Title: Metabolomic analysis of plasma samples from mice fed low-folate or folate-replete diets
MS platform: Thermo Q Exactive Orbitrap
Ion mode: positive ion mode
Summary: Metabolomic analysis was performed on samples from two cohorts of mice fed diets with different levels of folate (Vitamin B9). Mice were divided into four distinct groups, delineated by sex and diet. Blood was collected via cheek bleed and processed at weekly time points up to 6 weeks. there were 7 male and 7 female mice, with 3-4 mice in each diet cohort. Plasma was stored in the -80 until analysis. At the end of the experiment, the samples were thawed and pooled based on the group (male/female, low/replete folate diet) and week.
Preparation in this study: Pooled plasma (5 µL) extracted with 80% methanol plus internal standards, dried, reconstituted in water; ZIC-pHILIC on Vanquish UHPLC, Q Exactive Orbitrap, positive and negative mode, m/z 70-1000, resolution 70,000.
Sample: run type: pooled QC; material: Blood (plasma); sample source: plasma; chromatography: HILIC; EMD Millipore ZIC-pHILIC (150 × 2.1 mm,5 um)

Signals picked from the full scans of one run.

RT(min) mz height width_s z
2.84 186.076 5.7e4 27 -
2.84 195.138 4.9e4 13 -
2.86 182.118 9.8e4 45 -
2.86 244.133 7.7e4 180 -
2.86 133.101 4.5e4 14 -
2.86 513.945 4.5e4 22 -
2.86 438.378 4.5e4 17 -
2.88 400.115 1.6e5 34 -
2.88 85.065 5.6e4 14 -
2.88 402.112 5.3e4 23 -
2.88 151.123 5.2e4 37 -
2.88 101.096 4.5e4 8 -
2.90 204.187 1.0e5 16 -
2.90 166.117 6.3e4 65 -
2.90 254.175 5.9e4 13 -
2.90 125.082 5.5e4 21 -
2.90 300.928 4.4e4 22 -
2.92 391.960 1.8e5 151 -
2.92 155.082 8.5e4 35 -
2.92 135.061 7.9e4 85 -
2.92 402.212 7.3e4 17 -
2.92 95.085 5.8e4 34 -
2.92 122.071 5.3e4 22 -
2.92 190.117 4.9e4 46 -
2.96 251.102 1.1e5 24 -
2.96 245.095 8.5e4 18 -
2.96 175.087 6.8e4 31 -
2.96 105.034 6.3e4 25 -
2.96 428.275 5.3e4 23 -
2.96 413.212 4.9e4 10 -
2.96 203.177 4.3e4 13 -
2.98 190.050 2.6e5 35 -
2.98 280.154 5.8e4 19 -
2.98 462.146 5.4e4 16 -
2.98 278.903 5.4e4 28 -
2.98 84.284 5.3e4 40 -
2.98 136.108 4.9e4 28 -
2.98 211.097 4.4e4 7 -
2.98 197.092 4.3e4 16 -
3.00 144.066 1.6e5 25 -
3.00 218.139 1.1e5 29 -
3.00 126.055 7.2e4 187 -
3.00 142.098 6.8e4 48 -
3.00 180.066 6.5e4 23 -
3.00 181.086 6.0e4 23 -
3.00 124.052 5.9e4 6 -
3.00 277.095 5.7e4 23 -
3.00 422.184 5.5e4 25 -
3.00 153.132 4.9e4 8 -
3.02 113.060 6.6e4 13 -
3.02 192.069 6.2e4 16 -
3.02 216.123 5.3e4 47 -
3.02 153.127 5.1e4 30 -
3.02 179.107 4.8e4 7 -
3.02 212.072 3.8e4 7 -
3.04 127.050 1.3e5 22 -
3.04 235.119 8.6e4 18 -
3.04 150.058 7.5e4 12 -
3.04 173.081 7.5e4 111 -
3.04 396.168 5.5e4 23 -
3.04 388.196 5.1e4 42 -
3.04 170.081 4.9e4 28 -
3.04 151.075 4.0e4 12 -
3.06 240.123 6.1e4 17 -
3.06 177.066 6.0e4 16 -
3.06 186.113 5.8e4 62 -
3.06 187.108 5.6e4 19 -
3.06 332.186 5.3e4 12 -
3.08 136.039 2.1e5 13 -
3.08 97.040 1.1e5 110 -
3.08 225.110 7.9e4 22 -
3.08 185.117 5.8e4 34 -
3.08 73.076 5.5e4 36 -
3.08 97.101 5.3e4 35 -
3.10 167.093 8.4e4 18 -
3.10 199.108 7.6e4 28 -
3.10 248.111 6.7e4 16 -
3.10 152.082 6.6e4 124 -
3.10 154.098 5.7e4 36 -
3.10 135.094 5.4e4 21 -
3.10 186.160 5.2e4 30 -
3.10 229.191 4.6e4 6 -
3.10 189.123 3.9e4 8 -
3.12 201.102 8.3e4 19 -
3.12 248.150 6.5e4 27 -
3.12 172.170 5.9e4 86 -
3.12 269.090 5.6e4 13 -
3.12 159.092 5.0e4 13 -
3.12 426.884 3.9e4 11 -
3.14 127.087 7.0e4 51 -
3.14 287.222 5.8e4 11 -
3.14 850.782 5.6e4 21 -
3.16 270.315 8.7e4 58 -
3.16 159.113 6.0e4 76 -
3.16 171.101 5.8e4 27 -
3.16 229.097 5.7e4 12 -
3.16 192.087 5.5e4 11 -
3.16 168.113 4.8e4 16 -
3.16 223.096 4.8e4 12 -
3.16 211.114 4.3e4 15 -
3.18 237.123 5.9e4 42 -
3.18 195.113 4.7e4 8 -
3.20 247.108 3.0e5 19 -
3.20 125.096 2.7e5 27 -
3.20 153.091 2.6e5 30 -
3.20 188.071 9.7e4 22 -
3.20 107.086 7.5e4 25 -
3.20 166.975 5.7e4 35 -
3.20 140.107 5.4e4 31 -
3.20 171.077 5.0e4 37 -
3.20 197.154 3.8e4 8 -
3.22 212.077 8.4e4 12 -
3.22 240.179 7.4e4 23 -
3.22 358.162 4.1e4 12 -
3.22 254.140 3.8e4 11 -
3.24 135.081 1.8e5 24 -
3.24 143.126 9.3e4 28 -
3.24 112.076 6.5e4 92 -
3.24 189.132 6.1e4 23 -
3.24 187.108 5.7e4 7 -
3.24 395.919 5.5e4 37 -
3.24 397.915 5.2e4 14 -
3.24 251.185 4.7e4 13 -
3.24 86.096 4.5e4 7 -
3.24 469.938 4.1e4 13 -
3.24 663.453 4.1e4 13 -
3.26 242.223 1.9e5 47 -
3.26 152.107 1.7e5 25 -
3.26 175.090 9.9e4 325 -
3.26 234.185 4.4e4 11 -
3.26 288.144 4.4e4 16 -
3.26 176.092 4.3e4 10 -
3.26 209.069 4.3e4 30 -
3.28 126.103 2.9e5 10 -
3.28 154.086 1.4e5 84 -
3.28 253.128 5.2e4 28 -
3.30 232.118 7.5e4 46 -
3.30 153.128 4.7e4 50 -
3.30 159.157 4.5e4 36 -
3.30 155.118 4.3e4 15 -
3.30 184.097 4.0e4 19 -
3.32 413.266 6.3e4 130 -
3.32 188.092 5.7e4 33 -
3.32 89.079 4.5e4 22 -
3.32 137.082 4.1e4 11 -
3.34 128.071 1.7e5 100 -
3.34 212.081 1.4e5 30 -
3.34 212.112 7.1e4 6 -
3.34 278.903 5.6e4 40 -
3.34 110.060 4.9e4 6 -
3.34 209.129 4.8e4 33 -
3.34 151.075 4.7e4 13 -
3.34 122.096 4.5e4 13 -
3.36 146.081 7.1e4 65 -
3.36 125.082 4.7e4 30 -
3.36 130.123 4.4e4 23 -
3.36 318.170 3.9e4 10 -
3.38 135.096 1.1e5 11 -
3.38 207.088 5.4e4 21 -
3.40 211.144 9.0e4 34 -
3.40 244.154 8.9e4 30 -
3.40 184.133 6.0e4 18 -
3.40 71.086 5.5e4 35 -
3.40 186.149 5.1e4 81 -
3.40 132.102 5.1e4 12 -
3.40 127.112 4.4e4 27 -
3.40 81.070 4.3e4 13 -
3.42 279.134 6.8e4 21 -
3.42 234.073 6.2e4 22 -
3.42 197.154 5.4e4 8 -
3.42 248.151 4.3e4 24 -
3.44 263.102 5.9e4 18 -
3.44 406.222 5.2e4 71 -
3.44 209.154 4.1e4 10 -
3.46 130.065 1.1e5 39 -
3.46 160.133 9.6e4 21 -
3.46 89.071 3.7e4 15 -
3.48 135.097 1.0e5 8 -
3.48 233.092 9.8e4 21 -
3.48 195.077 6.8e4 39 -
3.48 117.066 6.1e4 145 -
3.48 277.095 5.5e4 75 -
3.48 396.168 5.0e4 29 -
3.48 211.108 4.9e4 7 -
3.48 284.197 4.4e4 15 -
3.48 281.150 4.3e4 10 -
3.50 185.092 1.9e5 29 -
3.50 112.051 1.1e5 29 -
3.50 149.071 6.3e4 93 -
3.50 127.039 6.1e4 23 -
3.50 879.739 5.7e4 70 -
3.50 503.865 4.0e4 11 -
3.52 286.103 9.9e4 22 -
3.52 179.107 4.8e4 23 -
3.52 734.568 4.3e4 8 -
3.54 156.063 2.6e5 15 -
3.54 513.945 6.2e4 53 -
3.54 153.102 5.4e4 34 -
3.54 426.884 4.4e4 8 -
3.54 168.077 4.3e4 10 -
3.56 154.061 2.4e5 22 -
3.56 85.076 2.2e5 5 -
3.56 101.071 9.9e4 21 -
3.56 332.185 5.8e4 57 -
3.56 335.158 5.5e4 104 -
3.56 462.146 5.0e4 25 -
3.56 254.175 4.8e4 27 -
3.56 97.065 4.4e4 18 -
3.56 313.143 4.1e4 11 -
3.56 273.145 3.8e4 15 -
3.58 135.096 1.4e5 13 -
3.58 245.150 8.7e4 45 -
3.58 167.070 5.4e4 15 -
3.58 300.928 5.3e4 18 -
3.58 143.107 4.8e4 36 -
3.58 156.110 4.8e4 35 -
3.60 331.201 5.1e4 10 -
3.60 482.405 5.0e4 13 -
3.60 486.281 4.8e4 28 -
3.60 72.044 4.5e4 6 -
3.60 448.350 4.2e4 17 -
3.62 204.123 1.2e5 28 -
3.62 212.115 5.8e4 6 -
3.62 95.085 5.6e4 88 -
3.62 261.160 4.6e4 8 -
3.62 146.060 3.7e4 16 -
3.64 243.206 1.1e5 33 -
3.64 153.132 6.4e4 128 -
3.64 328.202 4.0e4 6 -
3.66 121.040 3.0e5 18 -
3.66 413.137 1.1e5 40 -
3.66 416.028 5.6e4 76 -
3.68 132.102 5.1e4 28 -
3.68 81.070 4.5e4 12 -
3.68 297.242 3.9e4 10 -
3.68 591.922 3.7e4 8 -
3.70 848.767 7.7e4 97 -
3.70 136.108 4.9e4 15 -
3.70 234.072 4.7e4 11 -
3.70 165.139 4.5e4 24 -
3.70 169.072 4.5e4 18 -
3.70 388.196 4.5e4 12 -
3.70 207.088 4.2e4 21 -
3.70 787.666 3.8e4 7 -
3.72 395.919 6.0e4 39 -
3.72 181.086 5.6e4 8 -
3.72 148.087 5.2e4 35 -
3.72 428.275 5.1e4 12 -
3.72 137.108 3.9e4 18 -
3.74 135.096 1.4e5 18 -
3.74 297.160 1.2e5 141 -
3.74 252.997 7.3e4 120 -
3.74 474.893 6.6e4 152 -
3.74 127.075 5.5e4 41 -
3.76 118.123 9.3e4 19 -
3.76 143.154 7.7e4 43 -
3.76 209.102 5.6e4 23 -
3.76 390.964 5.3e4 22 -
3.76 397.915 5.2e4 25 -
3.76 209.154 4.0e4 22 -
3.78 271.074 1.5e5 23 -
3.78 150.113 1.5e5 22 -
3.78 231.134 7.1e4 35 -
3.78 151.061 6.2e4 27 -
3.78 211.097 5.1e4 41 -
3.78 232.118 5.1e4 23 -
3.78 319.166 5.0e4 47 -
3.78 89.079 4.3e4 15 -
3.80 168.066 2.9e5 16 -
3.80 166.975 4.6e4 16 -
3.80 287.221 4.5e4 24 -
3.82 150.055 2.3e5 16 -
3.82 212.060 5.5e4 24 -
3.82 195.138 4.8e4 85 -
3.82 299.160 4.5e4 24 -
3.82 185.154 3.7e4 17 -
3.84 330.203 4.9e4 10 -
3.84 130.123 4.1e4 10 -
3.84 125.043 4.1e4 6 -
3.86 850.782 6.7e4 40 -
3.86 873.772 5.7e4 36 -
3.86 234.185 5.3e4 57 -
3.86 82.065 4.9e4 14 -
3.88 229.155 8.4e4 42 -
3.88 97.101 4.4e4 17 -
3.90 197.154 5.1e4 33 -
3.90 234.134 4.5e4 19 -
3.92 192.131 8.0e4 315 -
3.92 288.144 5.8e4 19 -
3.92 279.232 5.4e4 37 -
3.92 663.453 4.2e4 12 -
3.92 166.061 3.8e4 14 -
3.94 227.103 6.2e4 107 -
3.94 310.114 5.3e4 21 -
3.96 135.107 1.4e5 35 -
3.96 157.105 1.0e5 30 -
3.96 138.091 7.6e4 40 -
3.96 898.783 6.3e4 97 1
3.96 318.300 6.0e4 33 -
3.96 171.100 5.3e4 10 -
3.96 878.808 5.1e4 39 -
3.96 110.060 5.1e4 39 -
3.96 258.153 4.9e4 28 -
3.96 482.405 4.4e4 12 -
3.96 148.087 4.2e4 12 -
3.98 137.046 1.2e5 22 -
3.98 71.085 5.4e4 6 -
3.98 113.060 5.3e4 56 -
3.98 189.123 5.2e4 52 -
4.00 206.081 1.4e5 14 -
4.00 135.106 1.4e5 37 -
4.00 500.890 6.2e4 71 -
4.00 135.063 5.7e4 10 -
4.00 234.072 5.2e4 12 -
4.00 448.350 4.1e4 5 -
4.00 216.123 3.9e4 19 -
4.02 151.123 6.5e4 52 -
4.02 254.140 5.3e4 29 -
4.02 422.184 4.5e4 14 -
4.02 313.983 4.1e4 11 -
4.02 191.093 3.9e4 8 -
4.02 495.934 3.8e4 7 -
4.04 370.186 5.5e4 30 -
4.04 428.275 4.9e4 37 -
4.04 251.200 3.8e4 12 -
4.06 174.113 3.1e5 28 -
4.06 268.104 2.5e5 20 -
4.06 257.980 1.1e5 12 -
4.06 169.061 8.6e4 23 -
4.06 220.133 7.5e4 194 -
4.06 182.081 6.4e4 59 -
4.06 318.939 6.1e4 25 -
4.06 253.093 4.8e4 18 -
4.06 273.134 4.8e4 37 -
4.06 211.144 4.7e4 22 -
4.06 83.085 4.5e4 23 -
4.06 182.093 3.9e4 7 -
4.06 115.087 3.7e4 6 -
4.08 900.799 9.3e4 144 1
4.08 903.818 6.9e4 100 -
4.08 370.355 4.9e4 21 -
4.08 202.108 4.2e4 14 -
4.10 71.085 4.7e4 6 -
4.12 261.121 2.5e5 143 -
4.12 196.094 1.7e5 25 -
4.12 178.086 6.2e4 25 -
4.12 73.076 5.6e4 89 -
4.12 328.202 5.1e4 54 -
4.14 224.092 1.1e5 22 -
4.14 153.102 5.3e4 10 -
4.14 198.149 4.5e4 19 -
4.14 174.157 3.8e4 21 -
4.16 234.149 5.1e4 14 -
4.16 86.096 4.7e4 33 -
4.16 229.191 4.3e4 10 -
4.18 212.112 1.1e5 22 -
4.18 110.096 7.3e4 25 -
4.18 223.096 5.1e4 16 -
4.18 169.072 4.0e4 10 -
4.20 250.988 1.6e5 190 -
4.20 212.081 1.5e5 37 -
4.20 135.097 1.5e5 11 -
4.20 197.129 1.1e5 29 -
4.20 211.097 5.8e4 11 -
4.20 170.081 5.6e4 28 -
4.20 71.085 5.6e4 23 -
4.20 257.113 5.5e4 21 -
4.20 153.127 5.1e4 35 -
4.20 591.923 4.7e4 12 -
4.20 496.340 4.0e4 7 -
4.22 136.076 1.4e5 36 -
4.22 258.153 5.6e4 18 -
4.22 132.102 4.4e4 24 -
4.24 212.013 1.5e5 18 -
4.24 195.113 4.4e4 23 -
4.24 266.139 4.1e4 29 -
4.24 97.101 3.9e4 11 -
4.24 260.128 3.9e4 6 -
4.27 135.107 1.5e5 37 -
4.27 288.144 4.8e4 29 -
4.29 881.754 6.4e4 82 -
4.29 416.028 4.2e4 10 -
4.29 252.159 4.2e4 13 -
4.31 877.803 1.3e5 77 -
4.31 392.960 5.5e4 46 -
4.31 166.975 5.4e4 31 -
4.31 179.107 5.2e4 11 -
4.31 97.065 5.1e4 27 -
4.31 319.166 4.9e4 6 -
4.31 284.197 4.5e4 13 -
4.31 486.281 4.3e4 23 -
4.31 209.129 4.2e4 12 -
4.33 126.066 2.4e5 31 -
4.33 127.075 5.4e4 7 -
4.33 209.154 5.3e4 53 -
4.33 132.066 5.0e4 15 -
4.33 261.160 4.7e4 27 -
4.33 210.186 4.6e4 18 -
4.33 183.138 4.2e4 8 -
4.33 232.128 3.9e4 12 -
